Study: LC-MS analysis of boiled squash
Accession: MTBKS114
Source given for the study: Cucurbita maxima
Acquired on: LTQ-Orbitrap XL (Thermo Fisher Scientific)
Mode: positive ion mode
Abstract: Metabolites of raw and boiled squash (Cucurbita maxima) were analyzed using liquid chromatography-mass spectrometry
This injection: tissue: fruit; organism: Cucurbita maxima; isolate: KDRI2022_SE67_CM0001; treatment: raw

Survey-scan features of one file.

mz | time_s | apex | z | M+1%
599.129 | 2069 | 1.2e5 | 1 | 37
548.139 | 2069 | 9.1e4 | 2 | 64
235.168 | 2069 | 9.1e4 | - | -
690.164 | 2069 | 8.3e4 | 2 | 100
270.070 | 2069 | 7.5e4 | - | -
564.114 | 2070 | 3.9e5 | 2 | 72
268.073 | 2070 | 1.6e5 | - | -
288.054 | 2070 | 1.3e5 | 2 | 40
648.106 | 2070 | 1.1e5 | 1 | 46
307.037 | 2072 | 2.8e5 | - | -
269.060 | 2072 | 1.1e5 | 1 | 31
1111.125 | 2072 | 8.5e4 | 2 | 146
269.076 | 2073 | 4.8e5 | - | -
1111.375 | 2073 | 8.6e4 | - | -
889.302 | 2082 | 1.4e5 | - | -
313.237 | 2082 | 1.3e5 | 1 | 24
298.274 | 2085 | 2.7e5 | 1 | 17
889.702 | 2090 | 8.4e4 | - | -
144.982 | 2092 | 5.9e5 | - | -
1147.758 | 2092 | 2.4e5 | 1 | 37
478.986 | 2092 | 8.3e4 | - | -
349.201 | 2096 | 2.4e5 | 1 | 21
235.188 | 2096 | 9.9e4 | - | -
819.986 | 2096 | 7.5e4 | - | -
247.093 | 2100 | 1.9e5 | 1 | 7
889.502 | 2100 | 1.3e5 | - | -
235.186 | 2101 | 2.7e5 | - | -
235.175 | 2101 | 2.3e5 | - | -
235.170 | 2101 | 9.4e4 | 1 | 15
144.982 | 2103 | 6.0e5 | - | -
816.985 | 2103 | 4.2e5 | - | -
235.184 | 2103 | 2.7e5 | - | -
235.176 | 2103 | 2.2e5 | - | -
889.101 | 2103 | 1.1e5 | - | -
585.271 | 2104 | 1.9e5 | 1 | 31
235.192 | 2104 | 9.4e4 | 1 | 15
535.270 | 2104 | 7.2e4 | - | -
818.982 | 2106 | 2.3e5 | - | -
1020.590 | 2106 | 8.3e4 | - | -
814.988 | 2108 | 4.3e5 | 1 | 31
